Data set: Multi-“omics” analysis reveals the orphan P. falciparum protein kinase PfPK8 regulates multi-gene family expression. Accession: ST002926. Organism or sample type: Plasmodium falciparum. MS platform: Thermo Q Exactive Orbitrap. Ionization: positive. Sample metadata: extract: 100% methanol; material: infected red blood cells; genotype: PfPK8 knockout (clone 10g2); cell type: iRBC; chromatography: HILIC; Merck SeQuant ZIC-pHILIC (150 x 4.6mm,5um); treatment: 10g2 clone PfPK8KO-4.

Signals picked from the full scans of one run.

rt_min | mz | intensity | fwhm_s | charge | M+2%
28.80 | 178.123 | 3.1e5 | 7 | - | -
28.80 | 187.144 | 2.5e5 | 10 | - | -
28.80 | 577.518 | 1.5e5 | 19 | - | -
28.80 | 133.086 | 1.4e5 | 9 | - | -
28.82 | 326.280 | 3.1e5 | 9 | - | -
28.83 | 784.524 | 4.0e5 | 44 | - | -
28.83 | 332.258 | 2.3e5 | 10 | - | -
28.83 | 788.675 | 1.6e5 | 14 | - | -
28.85 | 340.818 | 4.7e5 | 6 | - | -
28.85 | 227.129 | 2.8e5 | 22 | - | -
28.85 | 229.145 | 2.5e5 | 20 | - | -
28.85 | 1004.792 | 2.4e5 | 4 | - | -
28.85 | 340.338 | 2.1e5 | 5 | - | -
28.87 | 814.688 | 4.0e5 | 32 | - | -
28.87 | 464.333 | 2.2e5 | 6 | - | -
28.87 | 606.553 | 1.9e5 | 17 | - | -
28.87 | 741.525 | 1.9e5 | 27 | - | -
28.87 | 340.180 | 1.8e5 | 9 | - | -
28.87 | 135.101 | 1.8e5 | 5 | - | -
28.87 | 340.088 | 1.8e5 | 9 | - | -
28.87 | 887.563 | 1.7e5 | 13 | - | -
28.87 | 784.585 | 1.3e5 | 8 | - | -
28.88 | 102.091 | 1.6e5 | 17 | - | -
28.90 | 787.669 | 3.5e5 | 33 | - | -
28.90 | 735.574 | 3.5e5 | 23 | - | -
28.90 | 756.494 | 2.7e5 | 24 | 1 | -
28.90 | 733.556 | 2.4e5 | 11 | - | -
28.90 | 785.528 | 2.3e5 | 28 | 1 | -
28.90 | 766.536 | 2.3e5 | 16 | - | -
28.90 | 195.123 | 2.2e5 | 20 | - | -
28.90 | 111.080 | 1.4e5 | 12 | - | -
28.91 | 768.552 | 9.1e5 | 50 | 1 | 23
28.91 | 340.204 | 9.0e5 | 4 | - | -
28.91 | 130.967 | 7.1e5 | 11 | - | -
28.91 | 790.630 | 6.9e5 | 40 | 1 | -
28.91 | 165.066 | 6.3e5 | 19 | - | -
28.91 | 789.618 | 5.0e5 | 28 | - | -
28.91 | 133.072 | 4.1e5 | 32 | - | -
28.91 | 373.234 | 3.3e5 | 56 | 1 | -
28.91 | 132.965 | 2.9e5 | 18 | - | -
